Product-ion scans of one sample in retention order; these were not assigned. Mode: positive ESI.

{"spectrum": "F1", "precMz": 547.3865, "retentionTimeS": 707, "moz": [211.0265, 216.9234, 225.0518, 226.9531, 272.9456, 274.9627, 288.9210, 305.1388, 305.1674, 305.1720, 306.1391, 307.1550, 318.7844, 323.1528, 324.1511, 336.8008, 342.9426, 346.1633, 434.9576, 462.0099, 479.2345, 489.8079], "RelativeIntensity": [0.13, 0.09, 0.09, 0.28, 0.13, 0.08, 0.09, 1.00, 0.09, 0.13, 0.31, 0.08, 0.07, 0.41, 0.16, 0.14, 0.07, 0.08, 0.13, 0.08, 0.09, 0.12]}

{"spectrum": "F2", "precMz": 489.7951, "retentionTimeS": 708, "moz": [195.1239, 216.9212, 225.0498, 226.9500, 226.9723, 244.9564, 263.8785, 270.9728, 284.9447, 288.9186, 292.8831, 298.9263, 310.0405, 323.9677, 352.9075, 355.0730, 362.9130, 362.9259, 422.8692, 423.0133, 453.3775, 471.7894], "RelativeIntensity": [0.21, 0.59, 0.23, 1.00, 0.29, 0.24, 0.18, 0.17, 0.27, 0.47, 0.26, 0.17, 0.21, 0.26, 0.27, 0.23, 0.25, 0.20, 0.21, 0.26, 0.21, 0.22]}

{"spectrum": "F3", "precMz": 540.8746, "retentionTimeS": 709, "moz": [198.9636, 200.9519, 225.0502, 226.9528, 268.9061, 270.9740, 288.9232, 294.9180, 296.9710, 314.3138, 327.1866, 327.2005, 331.9050, 336.9292, 336.9467, 336.9553, 337.9313, 381.8058, 401.2123, 407.0258, 465.8246, 479.4591], "RelativeIntensity": [0.13, 0.88, 0.27, 0.39, 0.16, 0.11, 0.24, 0.16, 0.11, 0.11, 0.26, 0.46, 0.11, 1.00, 0.22, 0.19, 0.13, 0.13, 0.12, 0.12, 0.15, 0.10]}

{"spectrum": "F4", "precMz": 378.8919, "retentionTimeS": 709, "moz": [194.8694, 195.1237, 196.1325, 206.8965, 214.9869, 218.8668, 219.8734, 222.8639, 232.0789, 244.9156, 250.0872, 250.0968, 254.8862, 257.2245, 285.8369, 294.9301, 295.9272, 298.9713, 305.0018, 336.9844, 337.9677, 377.1110], "RelativeIntensity": [0.24, 0.92, 0.46, 0.25, 0.47, 0.41, 0.26, 0.27, 0.30, 0.42, 0.42, 0.46, 1.00, 0.31, 0.25, 0.25, 0.40, 0.25, 0.27, 0.25, 0.30, 0.25]}

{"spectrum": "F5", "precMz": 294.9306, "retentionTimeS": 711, "moz": [196.8875, 203.0719, 205.0927, 207.0000, 215.2673, 220.0029, 221.1236, 225.0517, 225.0631, 226.0547, 226.9522, 227.0586, 228.1140, 232.0730, 239.1856, 247.2449, 248.9714, 253.8695, 269.1038, 278.1969, 279.2064, 293.1136], "RelativeIntensity": [0.10, 0.40, 0.11, 0.10, 0.11, 0.09, 0.13, 0.09, 0.14, 0.39, 1.00, 0.09, 0.09, 0.11, 0.08, 0.09, 0.09, 0.09, 0.08, 0.10, 0.14, 0.10]}

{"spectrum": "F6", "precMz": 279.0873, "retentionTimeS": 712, "moz": [194.9719, 194.9955, 200.9789, 201.0449, 201.0788, 201.1265, 202.0478, 202.0698, 203.0003, 205.0181, 209.0820, 213.9330, 216.0946, 219.0596, 219.0731, 219.1024, 220.0664, 221.0167, 232.1336, 232.9436, 234.1086, 238.0577], "RelativeIntensity": [0.10, 0.10, 0.10, 1.00, 0.12, 0.08, 0.16, 0.10, 0.12, 0.08, 0.11, 0.09, 0.10, 0.60, 0.20, 0.10, 0.09, 0.08, 0.08, 0.08, 0.09, 0.09]}

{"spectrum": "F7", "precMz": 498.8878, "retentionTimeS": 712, "moz": [225.0557, 226.9522, 226.9814, 227.0624, 227.9507, 283.1787, 294.9437, 362.9233, 430.9148], "RelativeIntensity": [0.17, 1.00, 0.07, 0.05, 0.04, 0.06, 0.04, 0.14, 0.05]}

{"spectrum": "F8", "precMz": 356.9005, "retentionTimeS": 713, "moz": [196.1257, 197.8919, 202.9870, 203.0720, 203.0895, 217.0159, 220.9347, 225.0517, 232.9226, 241.0097, 247.2233, 272.9141, 278.7078, 288.9174, 289.8781, 303.3065, 309.1139, 337.2233, 339.3575, 340.3339, 340.3621, 354.2719], "RelativeIntensity": [0.11, 0.09, 0.10, 0.10, 0.10, 0.09, 1.00, 0.09, 0.10, 0.12, 0.15, 0.11, 0.11, 0.55, 0.10, 0.12, 0.14, 0.17, 0.10, 0.11, 0.10, 0.11]}

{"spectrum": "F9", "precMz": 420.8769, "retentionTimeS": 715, "moz": [197.0799, 204.9721, 215.1303, 216.9247, 218.9192, 225.0490, 226.0494, 226.9505, 226.9763, 245.1361, 285.9277, 288.9254, 320.0115, 322.9630, 324.9596, 349.0102, 350.8916, 353.0052, 353.8197, 354.8426, 354.9003, 355.0162], "RelativeIntensity": [0.25, 0.15, 0.14, 1.00, 0.21, 0.24, 0.14, 0.62, 0.35, 0.13, 0.21, 0.21, 0.20, 0.24, 0.17, 0.13, 0.13, 0.14, 0.14, 0.13, 0.22, 0.18]}

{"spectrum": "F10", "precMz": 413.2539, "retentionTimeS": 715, "moz": [195.1194, 206.8898, 208.9581, 210.9797, 210.9922, 216.9010, 227.9452, 239.2330, 247.1703, 260.9259, 263.1877, 271.1554, 272.9560, 278.8955, 285.1385, 296.8365, 319.8938, 326.8665, 345.0587, 355.1350, 366.9807, 375.3651], "RelativeIntensity": [0.57, 0.49, 0.48, 0.70, 0.57, 0.51, 0.51, 0.49, 0.56, 0.69, 0.48, 0.70, 0.67, 0.87, 0.59, 0.56, 0.49, 0.52, 0.77, 1.00, 0.49, 0.49]}

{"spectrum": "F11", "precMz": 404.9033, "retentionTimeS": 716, "moz": [194.9420, 195.1259, 200.9556, 202.9303, 209.1485, 225.0561, 226.9507, 227.0425, 235.2765, 236.8876, 268.9832, 269.9482, 288.9198, 334.9109, 339.0443, 351.1325, 355.3301, 356.9102, 361.2905, 362.9071, 372.3254, 396.7999], "RelativeIntensity": [0.15, 0.17, 1.00, 0.13, 0.14, 0.17, 0.38, 0.14, 0.13, 0.19, 0.15, 0.15, 0.14, 0.14, 0.28, 0.14, 0.16, 0.17, 0.14, 0.14, 0.14, 0.17]}

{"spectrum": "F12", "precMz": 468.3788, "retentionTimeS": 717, "moz": [197.9673, 199.1212, 216.9232, 225.0520, 226.9569, 236.8799, 245.1206, 247.1077, 258.9668, 262.9195, 263.1356, 283.1739, 286.9846, 287.1739, 292.9460, 304.9643, 327.0286, 387.9906, 395.3659, 404.8355, 413.8854, 466.4427], "RelativeIntensity": [0.14, 0.14, 0.15, 0.43, 0.46, 0.11, 0.52, 0.11, 0.16, 0.33, 0.11, 1.00, 0.11, 0.12, 0.12, 0.24, 0.15, 0.18, 0.12, 0.11, 0.11, 0.11]}

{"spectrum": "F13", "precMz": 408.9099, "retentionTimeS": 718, "moz": [195.1226, 196.1300, 204.9601, 204.9853, 206.1507, 207.0594, 212.9669, 225.0562, 226.9510, 236.8754, 270.9678, 272.9456, 281.8343, 281.9037, 289.9850, 298.9263, 308.8502, 341.1024, 341.1561, 385.0838, 390.2982, 407.2539], "RelativeIntensity": [1.00, 0.19, 0.37, 0.09, 0.08, 0.10, 0.09, 0.14, 0.31, 0.14, 0.13, 0.47, 0.10, 0.09, 0.09, 0.10, 0.12, 0.10, 0.09, 0.09, 0.10, 0.09]}

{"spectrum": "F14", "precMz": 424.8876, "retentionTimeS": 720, "moz": [203.0713, 220.9345, 220.9650, 239.1485, 245.1178, 246.1190, 288.9227, 331.9218], "RelativeIntensity": [0.18, 0.17, 0.04, 0.23, 1.00, 0.06, 0.19, 0.06]}

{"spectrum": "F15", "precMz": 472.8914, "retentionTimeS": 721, "moz": [200.9535, 203.0829, 220.9074, 225.0576, 226.0508, 226.9568, 226.9829, 265.0436, 281.9474, 294.9223, 300.8907, 311.0326, 314.8080, 336.9244, 338.9002, 339.0347, 379.0348, 381.8004, 402.9735, 403.8413, 449.0687, 470.3288], "RelativeIntensity": [1.00, 0.11, 0.12, 0.19, 0.25, 0.80, 0.13, 0.11, 0.11, 0.32, 0.11, 0.17, 0.13, 0.54, 0.11, 0.17, 0.20, 0.12, 0.13, 0.11, 0.17, 0.17]}

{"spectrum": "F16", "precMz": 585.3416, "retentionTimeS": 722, "moz": [200.9547, 220.9357, 225.0542, 226.9398, 226.9551, 242.9207, 242.9349, 243.9406, 262.9182, 280.8986, 288.9258, 294.9407, 313.2663, 331.9276, 362.9236, 371.2256, 378.9027, 381.0169, 386.9214, 404.8604, 430.9099, 472.8906], "RelativeIntensity": [0.61, 0.55, 0.90, 0.32, 1.00, 0.41, 0.29, 0.53, 0.30, 0.34, 0.34, 0.50, 0.43, 0.43, 0.45, 0.80, 0.32, 0.54, 0.38, 0.34, 0.41, 0.32]}

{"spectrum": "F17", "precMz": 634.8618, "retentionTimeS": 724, "moz": [225.0530, 226.9495, 226.9870, 242.9253, 243.0200, 247.0380, 248.8964, 266.9285, 267.9256, 294.9195, 294.9405, 294.9503, 320.9102, 361.0303, 362.0382, 362.9282, 362.9521, 362.9815, 430.9131, 430.9552, 480.9552, 498.9084], "RelativeIntensity": [0.40, 1.00, 0.14, 0.17, 0.11, 0.08, 0.12, 0.08, 0.10, 0.09, 0.16, 0.20, 0.13, 0.24, 0.13, 0.77, 0.17, 0.12, 0.55, 0.09, 0.09, 0.31]}

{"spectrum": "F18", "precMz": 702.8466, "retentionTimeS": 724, "moz": [200.9550, 224.9471, 225.0544, 226.0488, 226.9511, 227.8574, 247.9603, 267.9248, 272.9366, 294.9438, 342.9908, 362.9042, 362.9219, 362.9331, 362.9584, 376.9018, 430.9109, 431.9110, 498.8289, 498.8940, 564.9952, 566.8776], "RelativeIntensity": [0.16, 0.09, 0.15, 0.11, 1.00, 0.06, 0.06, 0.06, 0.08, 0.08, 0.06, 0.09, 0.15, 0.15, 0.07, 0.07, 0.62, 0.09, 0.10, 0.21, 0.08, 0.15]}

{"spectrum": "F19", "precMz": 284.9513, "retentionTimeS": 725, "moz": [198.1073, 199.0543, 202.9281, 202.9673, 211.1123, 216.9190, 219.1681, 223.0833, 223.1611, 224.9759, 225.0562, 235.1286, 239.1951, 241.1427, 250.1757, 252.9265, 253.1797, 267.2037, 283.2675], "RelativeIntensity": [0.26, 0.36, 0.50, 0.50, 0.69, 0.43, 0.71, 0.81, 0.52, 0.64, 0.48, 0.55, 0.62, 0.86, 0.45, 0.29, 0.52, 0.52, 1.00]}

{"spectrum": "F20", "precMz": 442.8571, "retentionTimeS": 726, "moz": [199.1726, 200.9529, 220.9335, 226.9523, 241.0263, 248.8844, 261.1132, 262.0986, 273.9519, 279.8744, 305.0339, 306.9109, 311.0656, 315.1638, 344.9887, 346.8857, 373.9370, 384.9817, 392.9981, 393.2281, 441.2430, 441.2976], "RelativeIntensity": [0.21, 0.23, 0.28, 1.00, 0.25, 0.23, 0.20, 0.22, 0.20, 0.20, 0.21, 0.36, 0.20, 0.21, 0.48, 0.28, 0.21, 0.20, 0.22, 0.22, 0.20, 0.31]}

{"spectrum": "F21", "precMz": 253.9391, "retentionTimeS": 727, "moz": [196.9627, 199.1472, 205.0905, 211.0945, 217.1084, 224.1340, 230.9131, 235.1262, 235.1760, 247.9651, 252.1626], "RelativeIntensity": [0.43, 0.48, 0.44, 0.31, 0.46, 0.56, 0.48, 0.35, 1.00, 0.37, 0.28]}

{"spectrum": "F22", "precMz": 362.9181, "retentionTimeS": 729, "moz": [196.9820, 201.1352, 206.9669, 208.8851, 217.9008, 225.0483, 226.0563, 226.1530, 226.8972, 226.9510, 226.9672, 227.0194, 231.1621, 233.1072, 243.9392, 266.8935, 275.1694, 294.8786, 307.9953, 308.9632, 324.1929, 360.3251], "RelativeIntensity": [0.08, 0.11, 0.09, 0.09, 0.08, 0.51, 0.09, 0.11, 0.09, 1.00, 0.16, 0.08, 0.09, 0.09, 0.09, 0.10, 0.10, 0.14, 0.10, 0.09, 0.11, 0.09]}

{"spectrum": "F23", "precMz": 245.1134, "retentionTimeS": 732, "moz": [197.1260, 198.1849, 199.1731, 201.0223, 203.0742, 203.1484, 219.0571, 220.1550, 224.9047, 225.0999, 226.1830, 226.2151, 243.2224], "RelativeIntensity": [0.17, 0.16, 0.11, 0.21, 0.19, 0.23, 0.18, 0.11, 0.22, 0.12, 1.00, 0.16, 0.23]}

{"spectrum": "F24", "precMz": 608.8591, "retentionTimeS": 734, "moz": [200.9504, 203.0698, 225.0528, 226.9427, 226.9542, 246.9429, 288.9253, 304.9615, 304.9656, 336.9255, 353.0271, 360.9111, 361.0346, 404.9223, 414.9652, 422.8798, 430.8794, 462.7594, 472.8983, 472.9032, 472.9106, 584.8773], "RelativeIntensity": [0.43, 0.14, 0.30, 0.26, 1.00, 0.15, 0.14, 0.14, 0.17, 0.61, 0.14, 0.13, 0.13, 0.21, 0.13, 0.14, 0.16, 0.13, 0.28, 0.38, 0.28, 0.15]}

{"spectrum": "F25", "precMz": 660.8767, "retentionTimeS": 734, "moz": [225.0513, 226.9499, 256.9667, 258.9582, 267.9221, 288.9146, 294.9090, 314.8949, 318.8373, 362.9203, 388.0075, 388.8930, 400.9011, 422.8685, 437.8393, 479.8530, 526.9716, 547.9405, 588.9940, 592.9301, 596.8463, 658.5227], "RelativeIntensity": [0.20, 1.00, 0.07, 0.11, 0.09, 0.11, 0.08, 0.08, 0.09, 0.11, 0.08, 0.12, 0.08, 0.07, 0.09, 0.11, 0.09, 0.08, 0.08, 0.11, 0.07, 0.07]}

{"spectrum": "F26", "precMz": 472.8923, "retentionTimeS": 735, "moz": [200.9487, 208.9006, 225.0526, 226.8972, 226.9501, 268.9958, 270.9578, 294.9218, 307.1389, 322.2362, 336.9249, 346.9000, 355.8728, 359.8545, 361.0294, 374.9915, 379.0248, 384.9126, 391.9572, 413.2730, 419.0054, 470.3308], "RelativeIntensity": [1.00, 0.06, 0.09, 0.06, 0.24, 0.06, 0.10, 0.34, 0.06, 0.07, 0.28, 0.06, 0.11, 0.08, 0.13, 0.07, 0.06, 0.06, 0.06, 0.18, 0.06, 0.07]}

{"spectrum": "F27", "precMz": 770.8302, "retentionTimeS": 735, "moz": [200.9529, 216.9167, 216.9281, 225.0485, 226.9511, 240.0861, 282.9025, 290.9159, 294.9642, 300.9028, 311.9274, 356.9009, 362.9171, 370.9089, 387.9784, 398.9061, 430.9182, 446.9481, 497.0151, 498.8965, 569.7801, 591.0446], "RelativeIntensity": [0.07, 0.10, 0.08, 0.09, 1.00, 0.05, 0.06, 0.06, 0.05, 0.06, 0.08, 0.07, 0.13, 0.05, 0.07, 0.07, 0.13, 0.06, 0.08, 0.22, 0.08, 0.09]}

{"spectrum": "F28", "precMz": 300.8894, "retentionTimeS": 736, "moz": [199.1536, 200.9746, 203.9302, 205.9551, 209.0820, 218.9732, 221.1236, 225.0218, 225.1297, 232.9086, 235.1121, 238.9655, 243.1914, 245.1211, 245.3063, 246.2302, 250.9123, 256.2286, 256.8121, 261.0538, 267.2137, 283.1748], "RelativeIntensity": [0.18, 0.10, 0.10, 0.19, 0.32, 0.26, 0.21, 0.23, 0.19, 0.24, 0.08, 0.09, 0.16, 1.00, 0.27, 0.23, 0.25, 0.11, 0.10, 0.29, 0.09, 0.17]}

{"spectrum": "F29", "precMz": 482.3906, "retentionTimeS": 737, "moz": [200.9594, 209.1883, 219.8916, 225.0493, 226.9540, 232.9039, 236.8970, 237.1351, 239.9509, 272.9697, 278.8934, 278.9506, 280.8956, 283.1756, 284.1760, 284.2190, 288.9167, 328.0548, 365.9814, 381.8045, 462.9942, 465.3787], "RelativeIntensity": [0.07, 0.07, 0.07, 0.07, 0.20, 0.09, 0.08, 0.08, 0.08, 0.07, 0.11, 0.09, 0.11, 1.00, 0.15, 0.07, 0.18, 0.08, 0.07, 0.08, 0.07, 0.08]}

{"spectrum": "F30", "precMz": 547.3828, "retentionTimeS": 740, "moz": [198.9571, 211.0166, 216.9219, 225.0550, 226.9527, 226.9756, 227.9545, 245.1182, 288.9224, 301.8216, 305.1386, 306.1431, 308.7991, 323.1511, 334.9544, 360.8653, 410.9124, 467.8408, 471.7938, 471.8203, 489.8084, 522.0582], "RelativeIntensity": [0.05, 0.06, 0.09, 0.16, 0.26, 0.11, 0.07, 0.06, 0.06, 0.05, 1.00, 0.17, 0.05, 0.17, 0.07, 0.08, 0.05, 0.06, 0.08, 0.06, 0.14, 0.07]}
